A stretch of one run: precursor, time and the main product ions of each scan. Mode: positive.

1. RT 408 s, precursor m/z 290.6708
- DOMINANT (> 50 %): 197.983 / 184.069 / 222.020 / 88.078 / 121.108 / 104.106 / 170.007 / 117.051 / 162.948 / 249.192 / 252.023 / 208.008 / 153.884 / 228.976 / 254.000 / 283.685 / 288.291 / 118.918 / 131.999 / 144.092 / 256.205 / 268.162

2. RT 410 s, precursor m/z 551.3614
- DOMINANT (> 50 %): 184.073 / 367.321
- MAJOR (20–50 %): 368.321 / 549.247 / 479.241
- MINOR (5–20 %): 173.020 / 185.080 / 480.255 / 534.257 / 509.086 / 396.663 / 463.243 / 155.016 / 492.492 / 524.676 / 443.238 / 315.897 / 477.241 / 495.330 / 97.099 / 192.964 / 256.254

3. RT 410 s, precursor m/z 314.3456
- DOMINANT (> 50 %): 154.943 / 192.897 / 195.968 / 297.123 / 210.898 / 172.948 / 225.164 / 255.177 / 258.899 / 295.928 / 236.021 / 294.288 / 126.031 / 136.928 / 228.080 / 239.942 / 250.931
- MAJOR (20–50 %): 244.048 / 259.283 / 190.911 / 97.904 / 210.968

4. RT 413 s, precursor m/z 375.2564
- DOMINANT (> 50 %): 136.930 / 309.168
- MAJOR (20–50 %): 326.375 / 154.942 / 193.965 / 264.272 / 129.072 / 193.987 / 291.162 / 145.103 / 265.277 / 327.181
- MINOR (5–20 %): 329.245 / 346.896 / 220.018 / 118.090 / 289.148 / 326.341 / 95.085 / 247.108 / 373.012 / 373.239

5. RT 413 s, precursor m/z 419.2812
- DOMINANT (> 50 %): 333.176 / 284.299 / 159.985 / 158.039 / 390.853 / 197.169 / 416.358 / 311.872 / 301.106 / 233.074 / 210.985 / 97.085 / 107.080 / 321.093 / 160.081 / 209.963 / 371.217 / 242.924 / 285.292 / 294.922 / 95.085 / 230.930

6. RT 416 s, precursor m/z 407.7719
- DOMINANT (> 50 %): 291.166 / 282.159 / 240.092
- MAJOR (20–50 %): 243.095 / 299.674 / 373.916 / 291.096 / 338.198 / 364.180 / 184.070 / 385.225 / 340.161 / 391.136 / 365.255 / 149.033 / 206.028 / 377.331 / 187.148 / 296.069 / 369.273 / 105.105 / 355.233

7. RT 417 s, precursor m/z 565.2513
- DOMINANT (> 50 %): 537.248 / 547.237 / 501.291 / 351.106
- MAJOR (20–50 %): 110.072 / 398.026 / 104.106 / 352.680 / 538.285 / 138.023 / 213.045 / 548.236 / 294.174 / 184.067 / 536.348 / 201.030 / 477.205 / 562.421 / 95.087 / 271.271 / 309.149 / 351.344

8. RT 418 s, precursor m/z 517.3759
- DOMINANT (> 50 %): 517.370
- MAJOR (20–50 %): 104.106
- MINOR (5–20 %): 398.777 / 256.262 / 163.105 / 449.683 / 361.411 / 105.108 / 210.156 / 280.195 / 136.930 / 184.067 / 309.177 / 215.180 / 262.247 / 515.353 / 195.000 / 514.488 / 132.981 / 259.020 / 154.934 / 314.209

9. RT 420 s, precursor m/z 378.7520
- DOMINANT (> 50 %): 291.159 / 292.173 / 324.205 / 376.316 / 157.133 / 327.180 / 341.208 / 318.664 / 213.000 / 376.787 / 161.095 / 296.157 / 336.354 / 347.257 / 252.193 / 149.038 / 293.221 / 330.307 / 313.325 / 327.217 / 110.978 / 123.081

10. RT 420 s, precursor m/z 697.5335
- DOMINANT (> 50 %): 640.469 / 544.503 / 556.507
- MAJOR (20–50 %): 641.470 / 545.505 / 542.488 / 557.506 / 543.500 / 526.497 / 362.347 / 560.503
- MINOR (5–20 %): 338.004 / 104.110 / 193.052 / 263.176 / 179.021 / 516.792 / 697.532 / 177.163 / 503.254 / 606.320 / 694.605

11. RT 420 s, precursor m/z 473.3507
- DOMINANT (> 50 %): 177.084 / 91.054 / 135.005 / 141.050 / 349.260 / 373.197 / 319.150 / 363.088 / 396.306 / 147.116 / 401.208 / 444.330 / 327.044 / 363.285 / 115.084 / 133.094 / 233.188 / 356.321 / 407.218 / 387.201 / 466.382 / 471.373

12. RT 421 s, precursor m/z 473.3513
- DOMINANT (> 50 %): 295.675 / 409.307 / 229.012 / 275.177 / 220.216 / 194.115 / 363.915 / 301.214 / 200.102 / 183.078 / 166.088 / 145.106 / 221.203 / 268.061 / 246.193 / 254.987 / 400.200 / 185.075 / 441.329 / 368.197 / 416.855 / 435.777

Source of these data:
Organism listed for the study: Bryozoan and Tunicates
MS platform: maXis
Preparation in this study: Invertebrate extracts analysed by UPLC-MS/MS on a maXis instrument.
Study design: Extracts of bryozoan and tunicate invertebrates from a reef were profiled by UPLC-MS/MS for molecular networking.
Sample: method: UPLC-MS/MS, maXis; material: invertebrate extract (bryozoan or tunicate)
Study: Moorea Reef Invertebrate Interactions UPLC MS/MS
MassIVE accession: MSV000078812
